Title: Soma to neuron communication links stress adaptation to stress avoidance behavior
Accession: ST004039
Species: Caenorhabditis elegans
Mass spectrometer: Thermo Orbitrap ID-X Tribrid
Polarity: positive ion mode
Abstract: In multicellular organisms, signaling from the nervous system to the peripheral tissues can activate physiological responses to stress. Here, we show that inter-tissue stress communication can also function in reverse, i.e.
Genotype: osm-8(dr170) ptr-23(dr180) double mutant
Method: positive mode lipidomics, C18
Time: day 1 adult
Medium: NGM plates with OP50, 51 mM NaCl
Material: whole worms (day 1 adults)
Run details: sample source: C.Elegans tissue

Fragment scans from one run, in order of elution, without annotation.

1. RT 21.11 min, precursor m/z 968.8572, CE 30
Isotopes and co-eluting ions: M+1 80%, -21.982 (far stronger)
mz,intensity
134.3878,85
149.1001,87
153.4486,89
154.3621,100
427.5397,92
448.0865,91
561.4050,94

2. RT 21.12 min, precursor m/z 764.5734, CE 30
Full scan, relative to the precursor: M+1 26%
mz,intensity
102.1275,100
315.3551,3

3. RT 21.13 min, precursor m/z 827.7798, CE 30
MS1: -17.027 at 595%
mz,intensity
95.0855,100
97.1011,46
109.1016,42
184.0737,58
219.9108,45
455.2905,40
552.5095,45
568.5270,54
764.8965,42

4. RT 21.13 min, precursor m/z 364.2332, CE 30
mz,intensity
50.7911,100
68.2150,86
79.2402,93
285.4809,93
347.9381,99

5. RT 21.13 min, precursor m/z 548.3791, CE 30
mz,intensity
88.1118,100
102.1273,42
244.1061,30
347.1075,29

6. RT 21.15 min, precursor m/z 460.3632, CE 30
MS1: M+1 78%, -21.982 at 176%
mz,intensity
88.1121,100
102.1278,80
119.0844,47
159.0655,88
383.3126,42

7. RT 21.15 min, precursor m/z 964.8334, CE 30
mz,intensity
102.1272,100
103.1311,43
109.0538,12
271.0031,15
576.8251,13
595.1776,12
645.5820,16

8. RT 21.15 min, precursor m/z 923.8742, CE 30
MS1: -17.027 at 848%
mz,intensity
102.1275,100
103.1308,12
346.4097,8
855.1870,9

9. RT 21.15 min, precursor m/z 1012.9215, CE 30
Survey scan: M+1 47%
mz,intensity
143.0423,84
161.7249,100
590.8776,87

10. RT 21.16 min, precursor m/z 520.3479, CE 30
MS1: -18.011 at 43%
mz,intensity
55.8166,35
82.3027,33
82.7126,29
88.1122,100
89.0360,29
102.1278,73
118.7163,31
185.4970,33

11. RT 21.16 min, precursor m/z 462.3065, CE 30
mz,intensity
50.0493,27
88.1120,100
102.1277,71
377.7573,27
440.2098,25

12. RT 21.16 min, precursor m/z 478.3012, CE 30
mz,intensity
88.1119,100

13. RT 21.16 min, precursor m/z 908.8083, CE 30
mz,intensity
102.1275,100
201.7822,10
377.8988,11
578.3559,9
623.5041,17
833.5790,10

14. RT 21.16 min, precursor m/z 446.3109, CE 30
mz,intensity
88.1121,100
102.1273,65
205.1919,31
251.7235,29
386.1976,28
407.0815,26

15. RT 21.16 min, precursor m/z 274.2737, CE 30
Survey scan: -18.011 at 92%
mz,intensity
88.0566,20
90.0750,20
147.8601,20
274.2739,100

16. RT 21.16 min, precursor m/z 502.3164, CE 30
mz,intensity
69.0814,12
88.1118,100
291.8662,14
385.1302,13

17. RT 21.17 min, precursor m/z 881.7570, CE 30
mz,intensity
95.0856,5
97.9740,5
217.9959,3
577.5150,6
579.5280,6
591.8065,4
599.5024,4
663.2384,3
881.7553,100

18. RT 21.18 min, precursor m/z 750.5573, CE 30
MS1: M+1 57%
mz,intensity
88.1120,100
102.1274,4
263.1008,4
450.3206,5
615.7981,4
632.5816,4

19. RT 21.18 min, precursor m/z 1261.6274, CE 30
mz,intensity
135.4597,87
215.1669,78
257.2042,100
430.2550,85

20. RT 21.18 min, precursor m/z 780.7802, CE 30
mz,intensity
103.7572,89
118.1223,93
130.2746,92
169.3279,85
187.8654,75
531.0916,100

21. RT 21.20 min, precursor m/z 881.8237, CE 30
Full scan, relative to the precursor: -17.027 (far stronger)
mz,intensity
95.0856,99
579.5260,92
811.9312,100

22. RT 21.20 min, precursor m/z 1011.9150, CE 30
mz,intensity
147.5733,100
159.7419,94
355.4018,90
391.6065,94

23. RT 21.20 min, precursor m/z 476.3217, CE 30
mz,intensity
88.1119,100
102.1281,49
123.8510,29
253.1697,30
298.8738,29

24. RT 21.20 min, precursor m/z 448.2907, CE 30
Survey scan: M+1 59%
mz,intensity
67.0830,26
88.1120,100
102.1272,30
137.0372,27
137.1196,28
167.8567,26

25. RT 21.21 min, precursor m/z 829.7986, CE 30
mz,intensity
161.9644,36
377.3066,37
469.1893,39
523.4792,50
570.5470,100
740.4343,35

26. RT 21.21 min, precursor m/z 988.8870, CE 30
mz,intensity
103.1309,100
137.9485,5
150.8962,6
314.7837,5
481.3844,6
684.0556,5
698.6758,5

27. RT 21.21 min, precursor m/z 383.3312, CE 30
mz,intensity
54.0533,17
91.6677,17
114.6531,16
122.1380,17
132.7404,19
170.5330,18
207.5699,21
383.3324,100

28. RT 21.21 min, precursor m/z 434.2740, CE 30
mz,intensity
71.4953,33
88.1122,100
90.5651,33
102.1274,31
134.2254,34
170.1668,29
227.3596,37

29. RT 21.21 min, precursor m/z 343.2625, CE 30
mz,intensity
62.9046,30
93.9484,27
102.1278,100
301.6739,29

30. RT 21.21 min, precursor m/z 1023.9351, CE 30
mz,intensity
179.9572,100
197.6669,89

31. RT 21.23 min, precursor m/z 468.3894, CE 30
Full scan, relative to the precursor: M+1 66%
mz,intensity
88.1120,39
89.0593,100
133.0853,89
177.1125,28
283.1743,43

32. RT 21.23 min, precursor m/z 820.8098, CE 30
mz,intensity
88.1124,44
102.1277,100
114.9734,46
127.0727,47
159.0597,49
435.8519,45

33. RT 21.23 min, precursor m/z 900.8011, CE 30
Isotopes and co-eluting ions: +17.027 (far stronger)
mz,intensity
95.0857,56
121.1023,47
135.1165,66
211.1840,51
587.5003,49
603.5361,100
617.5480,78

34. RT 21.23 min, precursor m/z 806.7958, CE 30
mz,intensity
88.1120,100
290.2792,33
543.9732,27
558.2402,33

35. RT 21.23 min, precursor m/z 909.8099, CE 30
mz,intensity
95.0856,87
102.1276,100
588.1968,79

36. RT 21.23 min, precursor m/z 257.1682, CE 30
mz,intensity
65.2461,22
93.3027,16
257.1676,100

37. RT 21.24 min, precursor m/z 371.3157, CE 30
mz,intensity
50.1607,62
57.0941,56
72.4036,63
74.9025,57
80.5197,70
88.1119,67
129.0546,100
169.5997,70

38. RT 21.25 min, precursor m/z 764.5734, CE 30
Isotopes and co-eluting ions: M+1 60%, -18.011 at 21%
mz,intensity
88.1115,4
102.1275,100
103.1312,10
286.7512,4

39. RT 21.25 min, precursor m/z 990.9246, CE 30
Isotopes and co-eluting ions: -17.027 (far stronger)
mz,intensity
230.5584,100
583.5013,88

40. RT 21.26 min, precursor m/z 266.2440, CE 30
mz,intensity
55.3232,4
56.4058,4
102.1275,100
228.3034,6

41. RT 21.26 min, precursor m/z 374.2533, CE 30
mz,intensity
78.0505,31
88.1122,100
102.1278,56
118.1232,41
322.9381,32
340.1956,35

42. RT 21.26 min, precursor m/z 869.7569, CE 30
mz,intensity
103.4068,10
160.2949,10
207.8231,9
232.4619,10
417.1778,11
869.7601,100

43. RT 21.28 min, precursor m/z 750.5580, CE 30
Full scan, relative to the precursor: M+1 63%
mz,intensity
88.1120,100
89.1155,10
152.1740,6
279.8764,7
499.1277,6
701.5306,7

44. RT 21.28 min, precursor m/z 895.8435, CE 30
mz,intensity
325.2735,79
477.9908,51
499.8749,54
504.6894,49
530.8753,46
583.9745,44
612.5052,100
680.3770,49

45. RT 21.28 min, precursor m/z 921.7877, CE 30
mz,intensity
102.1275,5
121.1014,5
135.1171,5
189.1960,4
410.1980,4
603.5391,8
606.5465,7
617.5486,9
619.5605,7
620.5618,12
621.5652,5
625.5190,7
639.5313,10
921.7880,100

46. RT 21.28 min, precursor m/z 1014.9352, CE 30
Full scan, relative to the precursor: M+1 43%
mz,intensity
116.1441,100
152.8319,67
228.3125,85
272.4517,69
292.2939,69
321.4325,83

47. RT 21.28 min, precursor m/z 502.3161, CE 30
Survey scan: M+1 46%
mz,intensity
53.5003,10
68.1497,10
87.8934,9
88.1118,100
102.1274,23

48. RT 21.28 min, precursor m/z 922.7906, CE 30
mz,intensity
102.1275,52
249.9423,5
289.1815,5
421.7405,5
524.1833,5
625.5090,5
922.7909,100

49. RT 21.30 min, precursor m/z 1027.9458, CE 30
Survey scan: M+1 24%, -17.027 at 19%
mz,intensity
116.7606,87
146.3313,76
207.6975,80
245.1840,77
820.2878,100

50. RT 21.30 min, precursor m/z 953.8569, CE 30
mz,intensity
109.1018,34
121.1020,26
238.0351,18
445.0394,19
631.5679,48
633.5865,23
641.5480,100
669.5791,19

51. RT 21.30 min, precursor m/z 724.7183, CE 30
mz,intensity
79.5956,100
131.0511,83
293.9990,86

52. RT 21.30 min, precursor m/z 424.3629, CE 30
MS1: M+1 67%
mz,intensity
63.8951,37
82.8991,42
88.1123,68
89.0595,85
110.0649,42
133.0864,72
239.1478,100

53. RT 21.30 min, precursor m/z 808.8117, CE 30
mz,intensity
232.0056,88
538.1429,96
650.0379,100
697.6852,92

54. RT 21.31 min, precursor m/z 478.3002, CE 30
mz,intensity
88.1119,100

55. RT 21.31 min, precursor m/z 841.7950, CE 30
mz,intensity
114.2271,81
135.3431,100
151.0089,86
257.7974,84

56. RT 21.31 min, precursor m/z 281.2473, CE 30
mz,intensity
60.8194,80
64.3910,87
89.2927,89
228.4334,100

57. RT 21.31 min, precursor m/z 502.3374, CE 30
mz,intensity
57.4692,10
61.6516,10
88.1120,100
102.1275,23

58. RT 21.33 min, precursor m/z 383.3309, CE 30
mz,intensity
59.6210,15
99.5603,14
161.7376,14
383.3324,100

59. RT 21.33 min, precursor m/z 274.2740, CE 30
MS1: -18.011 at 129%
mz,intensity
67.6387,15
68.4241,13
81.3899,14
100.0395,16
133.2964,13
183.2307,13
260.6546,13
274.2728,100

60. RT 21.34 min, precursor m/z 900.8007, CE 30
mz,intensity
95.0853,90
97.1013,95
109.1010,67
111.1171,55
121.1012,49
122.9685,39
123.1170,59
135.1167,92
266.9493,43
343.3119,42
401.6749,42
603.5392,100
604.5402,62
757.0056,43
